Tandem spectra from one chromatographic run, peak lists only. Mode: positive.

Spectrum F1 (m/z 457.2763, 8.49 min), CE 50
{"mz_array": [190.8193, 202.9856, 231.9491, 263.7062, 410.9939, 457.2745],
 "intensity_array": [22, 20, 23, 23, 24, 100]}

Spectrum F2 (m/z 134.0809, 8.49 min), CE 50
{"mz_array": [44.0494, 83.4433],
 "intensity_array": [100, 55]}

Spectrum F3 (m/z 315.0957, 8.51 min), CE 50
{"mz_array": [91.4381, 104.8072, 128.0456, 228.4276, 247.1081, 287.9133],
 "intensity_array": [13, 13, 16, 100, 15, 13]}

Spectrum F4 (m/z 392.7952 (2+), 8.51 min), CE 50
{"mz_array": [228.4075, 228.4336, 255.6746, 318.1302, 326.5717, 641.7493],
 "intensity_array": [100, 77, 37, 35, 38, 43]}

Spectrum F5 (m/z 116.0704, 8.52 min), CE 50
{"mz_array": [70.0650, 116.0705],
 "intensity_array": [100, 23]}

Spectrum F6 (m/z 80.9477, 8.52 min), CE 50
{"mz_array": [48.9985, 56.4706, 64.8286, 70.0191, 76.5875, 80.9477],
 "intensity_array": [6, 8, 6, 7, 6, 100]}

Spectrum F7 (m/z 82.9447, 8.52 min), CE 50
{"mz_array": [42.0338, 70.0741, 70.9201, 82.9447],
 "intensity_array": [65, 19, 18, 100]}

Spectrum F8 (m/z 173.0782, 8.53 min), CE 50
{"mz_array": [44.3282, 73.1211, 106.7115, 118.6553, 118.7516, 132.2442],
 "intensity_array": [84, 100, 91, 99, 86, 85]}

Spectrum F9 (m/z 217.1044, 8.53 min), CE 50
{"mz_array": [72.0809, 80.9477, 90.9767, 217.1054],
 "intensity_array": [10, 100, 13, 11]}

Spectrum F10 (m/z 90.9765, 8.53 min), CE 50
{"mz_array": [45.9370, 80.4581],
 "intensity_array": [87, 100]}

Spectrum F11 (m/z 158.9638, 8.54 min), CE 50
{"mz_array": [49.7191, 90.9765],
 "intensity_array": [14, 100]}

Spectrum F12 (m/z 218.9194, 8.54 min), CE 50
{"mz_array": [82.9447, 90.9769, 96.8340],
 "intensity_array": [100, 22, 19]}

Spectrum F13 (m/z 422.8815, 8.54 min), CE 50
{"mz_array": [52.2801, 68.6753, 82.9449, 147.0869, 228.4086, 228.4391, 392.0523],
 "intensity_array": [19, 22, 34, 21, 100, 40, 26]}

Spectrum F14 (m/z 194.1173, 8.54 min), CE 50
{"mz_array": [58.0651, 107.0491, 135.0444, 194.1166],
 "intensity_array": [48, 31, 100, 45]}

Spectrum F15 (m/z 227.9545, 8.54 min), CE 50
{"mz_array": [70.5269, 211.1445],
 "intensity_array": [91, 100]}

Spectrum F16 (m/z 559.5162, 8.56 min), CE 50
{"mz_array": [256.0377, 297.1716, 410.8281, 510.8119, 559.5157],
 "intensity_array": [21, 22, 19, 21, 100]}

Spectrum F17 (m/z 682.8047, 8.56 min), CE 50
{"mz_array": [80.9476, 101.4128, 108.4830, 225.6182, 228.4184, 272.9336],
 "intensity_array": [21, 18, 17, 19, 100, 20]}

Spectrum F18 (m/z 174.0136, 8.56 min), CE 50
{"mz_array": [45.5844, 57.3994, 63.9168, 97.2476, 105.1953, 111.1513, 138.4938, 146.5591],
 "intensity_array": [88, 94, 89, 96, 100, 81, 91, 89]}

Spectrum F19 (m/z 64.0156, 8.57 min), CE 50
{"mz_array": [40.6009, 41.2268, 41.9962, 42.3742, 46.3567, 47.0722, 49.2799, 52.7108, 52.9567, 53.1833, 53.8798, 55.9850, 56.5074, 57.5569],
 "intensity_array": [86, 84, 88, 85, 84, 82, 96, 100, 93, 80, 98, 83, 94, 95]}

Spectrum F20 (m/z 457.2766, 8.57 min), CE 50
{"mz_array": [56.0498, 87.9778, 155.0443, 221.2107, 383.0923, 457.2770],
 "intensity_array": [23, 24, 24, 23, 24, 100]}

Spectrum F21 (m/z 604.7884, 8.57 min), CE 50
{"mz_array": [64.2313, 78.0655, 80.9479, 94.2157, 121.4045, 171.6957, 228.4082, 245.6968, 600.9084],
 "intensity_array": [46, 51, 56, 56, 44, 57, 100, 53, 57]}

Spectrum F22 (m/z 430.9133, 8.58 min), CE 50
{"mz_array": [60.0786, 62.2086, 90.9767, 119.6300, 228.4001, 228.4328, 277.0210, 418.5806],
 "intensity_array": [25, 30, 100, 25, 78, 89, 26, 24]}

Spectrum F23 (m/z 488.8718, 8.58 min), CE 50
{"mz_array": [61.6354, 90.9766, 120.3720, 121.8074, 154.6505, 154.9796, 212.3890, 228.4088],
 "intensity_array": [40, 100, 53, 42, 50, 44, 47, 75]}

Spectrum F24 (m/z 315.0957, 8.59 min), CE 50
{"mz_array": [60.7323, 60.7622, 62.9511, 77.3631, 102.1352, 129.2804, 130.4055, 228.4057, 228.4362, 299.6976],
 "intensity_array": [23, 27, 26, 28, 25, 26, 27, 100, 52, 24]}

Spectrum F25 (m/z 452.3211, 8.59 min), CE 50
{"mz_array": [57.9084, 66.6276, 121.2260, 123.3234, 196.7228, 219.0306, 228.0542, 228.4280],
 "intensity_array": [45, 44, 50, 45, 43, 48, 45, 100]}

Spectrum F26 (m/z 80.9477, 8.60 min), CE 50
{"mz_array": [47.0409, 80.9476],
 "intensity_array": [17, 100]}

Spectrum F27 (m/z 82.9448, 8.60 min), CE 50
{"mz_array": [41.0503, 42.0337, 82.9448],
 "intensity_array": [32, 100, 60]}

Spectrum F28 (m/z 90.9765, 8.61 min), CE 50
{"mz_array": [51.0301, 56.4921],
 "intensity_array": [100, 80]}

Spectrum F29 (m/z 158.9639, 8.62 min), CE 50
{"mz_array": [56.5991, 56.6485, 71.0940, 71.2375, 90.9766, 155.1297],
 "intensity_array": [41, 46, 41, 39, 100, 43]}

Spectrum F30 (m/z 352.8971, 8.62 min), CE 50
{"mz_array": [99.7136, 100.0611, 111.7130, 128.6115, 164.6037, 228.4104, 228.4354, 261.4247],
 "intensity_array": [35, 32, 30, 29, 30, 100, 33, 34]}

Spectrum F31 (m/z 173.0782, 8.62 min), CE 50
{"mz_array": [44.4953, 51.3998],
 "intensity_array": [100, 97]}

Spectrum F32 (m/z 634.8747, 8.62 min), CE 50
{"mz_array": [164.9835, 228.4122, 239.8674, 250.4719, 274.8583],
 "intensity_array": [53, 100, 48, 51, 49]}

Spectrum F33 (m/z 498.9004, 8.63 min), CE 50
{"mz_array": [57.0012, 59.0051, 64.9730, 70.5717, 82.4547, 89.4281, 164.4085, 213.3001, 228.4099, 228.4407, 307.5376, 488.6038],
 "intensity_array": [8, 10, 9, 10, 8, 9, 11, 9, 100, 12, 9, 8]}

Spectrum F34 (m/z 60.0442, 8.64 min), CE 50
{"mz_array": [43.0177, 60.0443],
 "intensity_array": [46, 100]}

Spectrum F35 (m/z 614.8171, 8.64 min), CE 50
{"mz_array": [71.6346, 90.9766, 173.5058, 228.4031, 228.4287, 334.6365, 356.4745, 388.2832],
 "intensity_array": [42, 52, 50, 57, 100, 43, 47, 47]}

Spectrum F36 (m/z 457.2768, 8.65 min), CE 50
{"mz_array": [72.7636, 101.2320, 141.5626, 171.4634, 186.5745, 228.3977, 228.4298, 438.2712, 457.2773],
 "intensity_array": [15, 13, 14, 15, 14, 53, 100, 15, 50]}

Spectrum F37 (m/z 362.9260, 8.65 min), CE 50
{"mz_array": [58.2011, 90.9766, 96.2659, 161.7048, 176.1827, 176.2728, 225.9933, 228.4213],
 "intensity_array": [47, 100, 50, 44, 47, 51, 52, 94]}

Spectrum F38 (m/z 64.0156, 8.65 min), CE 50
{"mz_array": [44.7607, 46.0516],
 "intensity_array": [100, 97]}

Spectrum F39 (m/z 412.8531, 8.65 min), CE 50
{"mz_array": [62.4447, 151.3146, 218.7673, 228.3921, 228.4176],
 "intensity_array": [5, 6, 7, 7, 100]}

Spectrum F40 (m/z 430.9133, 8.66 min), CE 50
{"mz_array": [90.9766, 155.0788, 158.9647, 213.9342, 391.3051, 398.4451],
 "intensity_array": [100, 24, 37, 26, 26, 24]}

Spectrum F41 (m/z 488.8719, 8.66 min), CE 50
{"mz_array": [58.8500, 70.7908, 98.1243, 130.7227, 202.6321, 228.4016, 228.4344, 430.9908],
 "intensity_array": [13, 13, 14, 14, 13, 100, 88, 13]}

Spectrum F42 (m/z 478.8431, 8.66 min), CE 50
{"mz_array": [136.0944, 171.9925, 241.2438, 401.8444, 468.8308],
 "intensity_array": [87, 97, 87, 75, 100]}

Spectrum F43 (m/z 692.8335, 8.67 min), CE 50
{"mz_array": [129.1242, 166.0436, 216.9211, 289.2313, 387.1369, 394.4045, 465.2220, 626.4935],
 "intensity_array": [86, 86, 89, 84, 84, 85, 100, 90]}

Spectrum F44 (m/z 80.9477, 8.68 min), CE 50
{"mz_array": [48.3299, 53.1277, 66.2021, 77.3446, 80.9481],
 "intensity_array": [63, 47, 43, 44, 100]}

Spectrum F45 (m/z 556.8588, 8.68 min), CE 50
{"mz_array": [90.9771, 92.6317, 114.1905, 176.7339, 208.2435, 228.4006, 228.4330, 276.4121, 375.5769, 484.8247],
 "intensity_array": [15, 12, 14, 12, 12, 81, 100, 14, 16, 14]}

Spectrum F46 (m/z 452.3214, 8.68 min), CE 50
{"mz_array": [69.1229, 110.9870, 114.1971, 146.5644, 152.7749, 203.6659, 228.4178, 275.2856, 439.2487],
 "intensity_array": [44, 44, 41, 43, 42, 43, 100, 48, 40]}

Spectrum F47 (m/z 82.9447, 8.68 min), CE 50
{"mz_array": [42.0339, 54.8563, 58.4657, 58.9397],
 "intensity_array": [100, 39, 35, 33]}

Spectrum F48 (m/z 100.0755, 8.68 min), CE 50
{"mz_array": [56.0493, 100.0756],
 "intensity_array": [24, 100]}

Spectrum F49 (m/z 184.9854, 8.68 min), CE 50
{"mz_array": [46.8565, 53.5590, 78.2265, 91.9041],
 "intensity_array": [100, 91, 92, 79]}

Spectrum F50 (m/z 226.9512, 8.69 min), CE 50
{"mz_array": [56.1232, 68.0494, 70.0651, 90.9766, 94.4352, 150.5004, 153.4239],
 "intensity_array": [9, 20, 12, 100, 10, 9, 10]}

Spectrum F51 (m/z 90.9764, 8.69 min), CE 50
{"mz_array": [41.7091, 60.4268, 63.2243, 65.6164],
 "intensity_array": [97, 99, 100, 98]}

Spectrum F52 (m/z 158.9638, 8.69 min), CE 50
{"mz_array": [56.1836, 90.9765, 109.8046],
 "intensity_array": [69, 100, 60]}

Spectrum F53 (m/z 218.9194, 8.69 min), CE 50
{"mz_array": [49.0742, 51.0953, 57.0581, 59.1670, 82.9448, 109.7583, 172.6466],
 "intensity_array": [55, 59, 52, 54, 100, 63, 55]}

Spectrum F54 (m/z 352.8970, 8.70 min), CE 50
{"mz_array": [65.2067, 66.5147, 80.9481, 86.8361, 127.0824, 203.5732, 228.3983, 228.4274, 313.4363],
 "intensity_array": [38, 44, 50, 35, 37, 39, 66, 100, 35]}

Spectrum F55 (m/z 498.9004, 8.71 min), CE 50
{"mz_array": [82.0192, 252.0448, 253.7674, 293.2831, 297.3282],
 "intensity_array": [93, 93, 87, 92, 100]}

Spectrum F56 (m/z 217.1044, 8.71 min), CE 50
{"mz_array": [50.9929, 72.0807, 80.9479, 90.9767],
 "intensity_array": [16, 19, 100, 31]}

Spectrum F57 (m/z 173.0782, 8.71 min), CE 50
{"mz_array": [61.5970, 143.8495, 161.2970],
 "intensity_array": [81, 88, 100]}

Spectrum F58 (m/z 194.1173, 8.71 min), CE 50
{"mz_array": [58.0652, 107.0493, 135.0440, 194.1160],
 "intensity_array": [37, 33, 100, 27]}

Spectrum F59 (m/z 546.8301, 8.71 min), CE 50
{"mz_array": [174.9258, 264.0727, 264.1096, 353.7502],
 "intensity_array": [94, 100, 91, 96]}

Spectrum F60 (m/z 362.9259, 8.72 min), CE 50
{"mz_array": [59.7558, 61.5224, 74.6731, 85.1149, 90.9767, 118.4166, 172.3371, 228.4176, 228.4439],
 "intensity_array": [7, 7, 7, 7, 12, 7, 7, 100, 16]}

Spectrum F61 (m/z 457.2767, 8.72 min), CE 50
{"mz_array": [54.1028, 54.4625, 62.9526, 75.2003, 85.5814, 118.3159, 144.4216, 213.6942, 228.4067, 457.2783],
 "intensity_array": [25, 29, 27, 26, 26, 33, 28, 26, 96, 100]}

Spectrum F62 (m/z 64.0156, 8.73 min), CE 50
{"mz_array": [61.3927],
 "intensity_array": [100]}

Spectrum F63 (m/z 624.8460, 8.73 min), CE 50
{"mz_array": [90.9770, 115.1978, 122.5703, 184.2891, 228.3995, 228.4318],
 "intensity_array": [12, 10, 9, 10, 64, 100]}

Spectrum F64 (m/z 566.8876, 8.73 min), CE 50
{"mz_array": [60.5129, 168.2140, 228.4087, 228.4336],
 "intensity_array": [48, 47, 100, 55]}

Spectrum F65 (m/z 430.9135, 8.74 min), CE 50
{"mz_array": [90.9768, 92.0437, 95.0939, 184.1482, 287.2472, 355.2097],
 "intensity_array": [100, 55, 60, 57, 61, 59]}

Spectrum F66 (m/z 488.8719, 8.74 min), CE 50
{"mz_array": [179.9902, 187.2303, 292.0042, 298.0786, 402.1327],
 "intensity_array": [84, 100, 88, 81, 75]}

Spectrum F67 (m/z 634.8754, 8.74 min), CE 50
{"mz_array": [224.0522, 365.1292, 444.0837, 613.8661],
 "intensity_array": [84, 84, 91, 100]}

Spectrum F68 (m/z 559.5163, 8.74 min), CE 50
{"mz_array": [68.1994, 122.6195, 143.3504, 228.4174, 559.5188],
 "intensity_array": [14, 14, 16, 100, 47]}

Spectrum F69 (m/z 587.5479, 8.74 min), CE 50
{"mz_array": [326.0615, 416.8280, 485.4672, 587.5474],
 "intensity_array": [31, 33, 33, 100]}

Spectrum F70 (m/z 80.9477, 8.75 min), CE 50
{"mz_array": [72.1554, 80.9477],
 "intensity_array": [73, 100]}

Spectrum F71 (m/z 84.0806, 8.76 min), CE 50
{"mz_array": [56.0496, 84.0807],
 "intensity_array": [19, 100]}

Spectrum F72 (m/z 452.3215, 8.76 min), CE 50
{"mz_array": [61.9565, 155.0705, 239.9397, 313.0706, 345.9412],
 "intensity_array": [83, 100, 93, 88, 84]}

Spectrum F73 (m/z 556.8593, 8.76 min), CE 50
{"mz_array": [76.6288, 85.9725, 104.4563, 228.4006, 228.4330, 271.1271, 414.3812],
 "intensity_array": [24, 26, 26, 75, 100, 27, 24]}

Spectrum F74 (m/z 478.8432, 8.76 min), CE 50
{"mz_array": [126.0848, 158.0486, 192.9646, 223.9797, 331.2234],
 "intensity_array": [93, 83, 94, 100, 80]}

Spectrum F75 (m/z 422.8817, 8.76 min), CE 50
{"mz_array": [54.4007, 55.0883, 59.9810, 65.3352, 82.9447, 101.6264, 111.4260, 120.2137, 228.4235],
 "intensity_array": [41, 41, 36, 46, 53, 51, 40, 44, 100]}

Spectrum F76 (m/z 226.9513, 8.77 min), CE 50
{"mz_array": [68.0496, 70.0652, 90.9765, 116.7499],
 "intensity_array": [14, 16, 100, 11]}

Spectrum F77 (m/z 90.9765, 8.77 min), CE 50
{"mz_array": [45.1701, 69.7997, 73.4385],
 "intensity_array": [100, 98, 84]}

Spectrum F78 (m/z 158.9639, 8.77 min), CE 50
{"mz_array": [54.6151, 58.0765, 61.3795, 90.3998],
 "intensity_array": [84, 94, 100, 91]}

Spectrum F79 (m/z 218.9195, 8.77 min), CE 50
{"mz_array": [60.0442, 70.0903, 82.9447, 108.8466],
 "intensity_array": [99, 50, 100, 54]}

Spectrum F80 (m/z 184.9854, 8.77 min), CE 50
{"mz_array": [53.9914, 57.0800, 77.9085, 80.9459, 172.0878],
 "intensity_array": [100, 85, 83, 93, 84]}

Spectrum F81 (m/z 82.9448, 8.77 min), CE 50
{"mz_array": [42.0338, 51.9849, 64.0955, 65.9039],
 "intensity_array": [100, 40, 34, 32]}

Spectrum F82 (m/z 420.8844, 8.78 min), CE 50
{"mz_array": [51.9667, 70.5686, 71.4429, 80.9479, 90.9765, 136.3470, 156.2556, 190.6766, 228.4282],
 "intensity_array": [19, 20, 17, 28, 20, 23, 20, 26, 100]}

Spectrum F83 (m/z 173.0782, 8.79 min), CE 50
{"mz_array": [40.2478, 48.5081, 51.6557, 52.0206, 73.2122, 84.2013, 125.1014, 142.6342, 163.8657],
 "intensity_array": [80, 82, 92, 86, 93, 100, 90, 93, 97]}

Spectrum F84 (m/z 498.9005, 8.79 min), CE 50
{"mz_array": [55.4621, 57.6319, 59.7412, 59.7451, 90.9762, 129.0854, 160.9481, 228.4247],
 "intensity_array": [16, 16, 17, 17, 22, 15, 18, 100]}

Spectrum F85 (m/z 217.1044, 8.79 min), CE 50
{"mz_array": [59.9465, 72.0808, 80.9477, 89.8865, 217.1061],
 "intensity_array": [17, 39, 100, 15, 35]}

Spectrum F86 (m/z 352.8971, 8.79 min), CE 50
{"mz_array": [52.0382, 119.2267, 147.1066, 228.4019, 228.4272],
 "intensity_array": [38, 37, 42, 47, 100]}

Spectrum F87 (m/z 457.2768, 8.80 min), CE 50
{"mz_array": [54.6384, 56.8377, 70.7406, 228.4107, 355.2876, 457.2784],
 "intensity_array": [32, 31, 32, 100, 39, 68]}

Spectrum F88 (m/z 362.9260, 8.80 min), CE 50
{"mz_array": [73.7430, 90.9763, 97.1033, 98.8365, 117.1660, 179.2362, 228.3951, 228.4252],
 "intensity_array": [21, 28, 20, 23, 20, 24, 37, 100]}

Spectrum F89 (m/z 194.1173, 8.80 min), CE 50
{"mz_array": [95.0894, 107.0491, 135.0435, 145.1197, 194.1158],
 "intensity_array": [20, 34, 100, 17, 41]}

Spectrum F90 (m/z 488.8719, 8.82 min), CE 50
{"mz_array": [62.9908, 174.0345, 356.0817, 377.4155],
 "intensity_array": [87, 98, 95, 100]}

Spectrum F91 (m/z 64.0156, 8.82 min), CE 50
{"mz_array": [42.0830, 43.3041, 48.4097],
 "intensity_array": [93, 100, 83]}

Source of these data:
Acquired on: Thermo Orbitrap Exploris 240
Sample: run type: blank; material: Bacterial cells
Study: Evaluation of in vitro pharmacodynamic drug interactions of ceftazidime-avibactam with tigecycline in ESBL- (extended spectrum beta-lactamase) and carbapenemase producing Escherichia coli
